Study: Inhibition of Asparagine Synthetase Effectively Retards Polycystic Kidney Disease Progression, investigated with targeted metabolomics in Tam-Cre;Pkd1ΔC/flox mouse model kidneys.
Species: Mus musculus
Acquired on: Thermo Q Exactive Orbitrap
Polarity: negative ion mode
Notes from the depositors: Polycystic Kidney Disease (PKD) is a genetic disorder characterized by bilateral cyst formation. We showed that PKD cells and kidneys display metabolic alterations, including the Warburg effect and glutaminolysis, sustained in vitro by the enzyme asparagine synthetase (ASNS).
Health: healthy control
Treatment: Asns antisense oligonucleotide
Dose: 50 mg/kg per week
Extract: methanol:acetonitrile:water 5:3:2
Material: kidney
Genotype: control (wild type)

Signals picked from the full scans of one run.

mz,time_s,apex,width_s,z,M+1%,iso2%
224.028,126,4.6e5,1,-,-,-
341.270,126,2.3e5,1,-,-,-
357.228,126,1.9e5,3,-,-,-
227.202,126,1.1e5,11,-,-,-
636.350,126,9.9e4,2,-,-,-
138.588,126,7.6e4,2,-,-,-
355.249,126,7.3e4,5,-,-,-
346.177,126,9.5e5,1,1,19,-
612.261,126,7.9e5,3,1,34,10
530.302,126,6.9e5,2,1,20,29
207.106,126,1.8e5,5,-,-,-
415.189,126,1.8e5,1,-,-,-
487.256,126,1.7e5,3,1,27,-
473.240,126,1.6e5,3,-,-,-
429.205,126,1.5e5,1,-,-,-
459.261,126,9.8e4,4,-,-,-
385.223,126,9.8e4,6,-,-,-
381.228,126,8.2e4,4,-,-,-
598.372,126,8.0e4,2,-,-,-
509.362,126,7.2e4,2,-,-,-
283.192,126,4.6e5,2,1,17,-
335.223,126,3.6e5,2,1,19,-
259.137,126,3.2e5,2,-,-,-
376.188,126,2.2e5,1,-,-,-
557.321,126,1.7e5,3,1,39,-
163.040,126,1.3e5,1,-,-,-
245.121,126,1.3e5,1,-,-,-
295.155,126,1.1e5,2,-,-,-
97.328,126,9.5e4,5,-,-,-
515.286,126,9.4e4,3,-,-,-
425.219,126,9.1e4,1,-,-,-
351.188,126,8.2e4,7,-,-,-
193.123,127,1.7e5,1,-,-,-
420.214,127,1.5e5,2,-,-,-
434.230,127,1.5e5,2,-,-,-
146.035,127,8.4e4,8,-,-,-
83.025,127,4.7e5,1,-,-,-
109.041,127,1.1e5,2,-,-,-
177.092,127,1.1e5,1,-,-,-
406.235,127,7.2e4,2,-,-,-
375.257,127,1.3e5,3,-,-,-
316.200,127,1.2e5,1,-,-,-
393.228,127,1.2e5,1,-,-,-
359.223,127,8.9e4,4,-,-,-
295.192,127,7.3e4,3,-,-,-
569.366,127,4.8e5,4,1,22,-
315.197,127,3.0e5,2,-,-,-
640.292,127,2.3e5,4,-,-,-
251.060,127,2.1e5,3,-,-,-
355.159,127,2.0e5,3,-,-,-
315.181,127,1.9e5,2,-,-,-
405.268,127,1.9e5,12,-,-,-
464.315,127,1.4e5,3,-,-,-
329.092,127,1.0e5,2,-,-,-
358.122,127,8.5e4,2,-,-,-
287.187,127,7.9e4,2,-,-,-
377.200,127,7.8e4,1,-,-,-
239.129,128,9.3e5,1,1,12,-
808.514,128,2.1e5,9,-,-,-
195.139,128,1.6e5,1,-,-,-
180.067,128,8.7e4,1,-,-,-
479.320,128,2.2e5,1,-,-,-
638.368,128,9.9e4,4,-,-,-
243.197,128,8.1e5,2,1,14,-
223.134,128,2.9e5,2,-,-,-
341.233,128,2.1e5,2,-,-,-
558.333,128,1.4e5,4,-,-,-
243.160,128,1.1e5,2,-,-,-
227.165,128,6.6e5,2,-,-,-
157.123,128,6.5e5,1,-,-,-
371.138,128,3.9e5,12,-,-,-
475.197,128,2.3e5,2,1,33,-
305.176,128,2.1e5,2,-,-,-
325.079,128,2.1e5,1,-,-,-
389.331,128,1.2e5,4,-,-,-
297.207,128,1.2e5,3,-,-,-
442.328,128,7.8e4,1,-,-,-
421.155,129,5.6e5,1,1,22,32
489.213,129,2.7e5,2,-,-,-
399.239,129,2.6e5,2,-,-,-
375.277,129,1.9e5,4,-,-,-
207.139,129,1.5e5,2,-,-,-
428.313,129,9.1e4,1,-,-,-
404.255,129,8.1e4,6,-,-,-
429.180,129,6.6e5,14,-,-,-
448.174,129,4.7e5,1,1,46,-
374.245,129,3.9e5,1,-,-,-
420.250,129,3.8e5,1,1,17,-
434.266,129,3.3e5,1,1,27,-
253.123,129,3.1e5,1,-,-,-
249.150,129,2.1e5,1,-,-,-
351.217,129,1.6e5,8,-,-,-
299.223,129,1.6e5,3,-,-,-
527.286,129,1.2e5,4,-,-,-
351.188,129,1.1e5,2,-,-,-
359.262,129,1.0e5,9,-,-,-
241.217,129,7.8e4,6,-,-,-
654.360,129,7.3e4,5,-,-,-
371.244,129,6.3e5,2,1,25,-
285.207,129,4.6e5,2,1,16,-
